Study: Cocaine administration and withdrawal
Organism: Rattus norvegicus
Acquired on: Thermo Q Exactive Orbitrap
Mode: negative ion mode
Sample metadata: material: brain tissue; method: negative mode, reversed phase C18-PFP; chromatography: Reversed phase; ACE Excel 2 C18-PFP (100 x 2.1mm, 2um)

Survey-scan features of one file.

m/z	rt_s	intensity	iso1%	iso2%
147.0	36	2.3e6	6	1
129.0	36	4.8e5	7	11
366.8	36	2.8e5	7	3
390.8	36	2.7e5	-	-
356.9	36	1.7e5	7	-
259.0	36	1.4e5	14	12
103.1	36	1.2e5	-	-
488.5	36	1.0e5	-	-
454.7	36	9.9e4	-	-
245.0	36	8.3e4	-	-
87.0	36	6.9e4	-	-
464.6	36	6.8e4	8	-
101.0	36	6.7e4	-	-
343.0	36	4.2e4	-	-
97.0	36	1.2e6	0	2
292.9	36	7.3e5	-	-
171.0	36	4.6e5	5	2
269.0	36	4.2e5	5	-
300.1	36	2.1e5	12	-
397.9	36	1.8e5	-	-
390.1	36	8.9e4	-	-
176.9	36	8.8e4	-	-
495.7	36	7.6e4	24	7
174.1	36	7.3e4	14	-
85.0	36	5.4e4	-	-
161.1	36	4.2e4	21	21
472.0	36	3.8e4	19	-
387.0	37	7.0e4	25	-
528.7	37	5.3e4	-	-
188.0	37	5.0e4	-	-
244.0	37	1.7e5	-	-
430.8	37	1.3e5	-	-
238.0	37	4.9e4	8	-
333.1	37	2.1e6	10	2
146.0	37	1.7e6	-	-
258.0	37	2.5e5	-	-
289.1	37	1.6e5	21	-
102.0	37	1.6e5	-	-
132.1	37	1.1e5	-	-
128.0	37	9.2e4	-	-
218.1	37	8.4e4	13	11
666.8	37	7.7e4	24	-
399.1	37	7.0e4	-	-
140.0	37	5.4e4	8	-
193.1	37	5.0e4	-	-
308.1	37	4.5e4	-	-
241.1	37	4.2e4	-	-
195.0	38	2.6e6	6	2
165.0	38	2.6e5	7	-
135.0	38	1.5e5	-	-
217.0	39	3.8e4	-	-
104.1	39	2.5e5	-	-
245.0	39	1.7e5	22	15
236.1	39	1.2e5	13	-
251.0	39	4.5e4	-	-
429.9	39	4.2e4	-	-
89.0	39	2.0e6	4	-
88.0	39	4.8e5	-	-
124.0	39	4.7e5	8	7
145.0	39	1.7e5	-	-
335.9	39	7.0e4	-	-
266.8	39	6.1e4	-	-
182.9	39	4.7e4	-	-
282.9	39	4.6e4	-	-
778.6	39	4.2e4	-	-
667.2	39	4.1e4	-	-
189.0	39	4.0e4	-	-
685.9	39	3.8e4	63	-
224.0	39	3.8e4	-	-
466.7	39	3.8e4	47	-
214.0	40	7.4e5	8	5
311.0	40	4.4e4	-	-
201.0	40	4.1e4	-	-
551.0	40	4.1e4	-	-
188.1	40	4.1e4	-	-
291.1	40	4.0e4	-	-
284.0	40	4.0e4	-	-
304.1	40	7.3e4	-	-
118.0	40	9.8e5	-	-
298.1	40	3.3e5	20	-
305.1	40	2.1e5	20	17
117.0	40	1.2e5	-	-
268.1	40	1.0e5	-	-
393.9	40	8.6e4	36	-
318.0	40	7.9e4	-	-
269.0	40	7.8e4	28	-
400.9	40	6.9e4	43	-
276.1	40	5.9e4	-	-
275.1	40	5.9e4	-	-
330.9	40	4.3e4	-	-
940.2	40	3.8e4	-	-
179.0	41	1.8e6	8	22
186.0	41	7.3e5	7	-
119.0	41	2.5e5	8	-
325.1	41	2.1e5	24	13
332.1	41	1.8e5	-	-
161.0	41	1.7e5	-	-
113.1	41	1.7e5	-	-
373.1	41	1.3e5	32	-
286.0	41	7.8e4	32	-
372.0	41	7.7e4	-	-
184.1	41	6.5e4	-	-
279.0	41	6.2e4	-	-
92.0	41	5.9e4	-	-
260.9	41	5.0e4	-	-
402.9	41	5.0e4	-	-
388.0	41	4.8e4	-	-
105.0	41	3.8e4	-	-
366.1	41	3.2e5	19	16
358.9	41	2.8e5	27	16
185.1	41	2.5e5	-	-
101.0	41	1.4e5	14	-
365.2	41	9.0e4	-	-
143.0	41	8.6e4	-	-
404.0	41	8.3e4	-	-
396.9	41	7.3e4	-	-
322.1	41	6.5e4	-	-
93.0	41	6.0e4	-	-
435.9	41	5.8e4	-	-
381.1	41	5.4e4	38	-
222.0	41	4.5e4	-	-
149.1	41	4.3e4	-	-
280.1	41	4.1e4	-	-
437.0	41	4.0e4	-	-
164.1	42	3.6e5	21	9
344.0	42	2.1e5	18	20
351.1	42	1.0e5	-	-
87.0	42	8.6e4	-	-
358.4	42	4.6e4	-	-
151.1	42	3.8e4	-	-
308.1	42	1.5e5	16	-
376.1	42	1.0e5	-	-
353.1	42	8.4e4	37	-
315.1	42	7.3e4	-	-
250.2	42	5.2e4	-	-
155.0	42	7.7e5	8	-
128.0	42	5.3e5	-	-
173.1	42	4.8e5	7	14
347.0	42	7.9e4	-	-
688.9	42	6.0e4	32	-
385.1	42	5.1e4	-	-
521.1	42	4.0e4	-	-
357.1	43	8.2e4	-	-
167.0	43	5.6e6	6	1
335.0	43	1.2e6	14	3
515.1	43	7.6e4	25	-
670.1	43	5.8e4	-	-
501.9	43	3.8e4	-	-
91.0	44	2.4e6	4	-
509.0	44	2.0e5	27	6
134.9	44	1.9e5	8	-
779.8	44	6.5e4	29	12
438.0	44	5.5e4	-	-
773.7	44	4.8e4	-	-
154.0	44	5.5e5	-	-
509.1	44	2.0e5	28	7
612.0	44	1.0e5	34	-
953.9	44	8.1e4	36	10
715.1	44	6.3e4	17	15
341.0	45	4.6e5	15	-
683.0	45	1.7e5	31	7
496.1	45	1.5e5	25	9
161.0	45	1.3e5	-	-
786.0	45	7.5e4	-	-
323.1	45	5.9e4	10	-
221.1	45	5.5e4	-	-
889.1	45	4.3e4	48	18
114.0	45	6.1e5	6	-
375.0	45	7.7e4	-	-
129.0	46	5.9e4	-	-
165.9	46	9.3e4	-	-
362.1	46	5.0e4	27	-
347.1	47	8.1e4	12	-
158.0	47	6.2e4	-	-
174.1	47	5.6e4	-	-
253.1	48	1.1e6	9	3
507.0	48	1.3e5	21	-
408.0	48	4.9e4	14	-
316.1	48	4.6e4	-	-
160.1	48	4.0e4	-	-
427.0	49	9.6e4	21	4
173.1	49	1.8e5	-	-
677.1	50	8.1e4	26	8
503.1	51	7.1e5	20	7
389.1	52	1.4e5	19	3
197.0	52	4.9e4	8	9
116.0	52	6.4e5	6	1
196.1	52	8.0e4	-	-
179.0	54	1.8e5	9	-
304.0	55	1.4e5	11	6
151.0	56	9.1e5	6	1
817.1	56	1.3e5	35	10
233.0	56	5.2e4	10	-
665.0	57	4.8e5	26	7
415.2	58	7.8e4	-	-
190.1	59	9.0e4	8	-
196.0	59	4.1e4	-	-
160.0	61	8.4e4	-	-
665.1	61	4.3e5	25	7
283.1	61	8.0e4	12	3
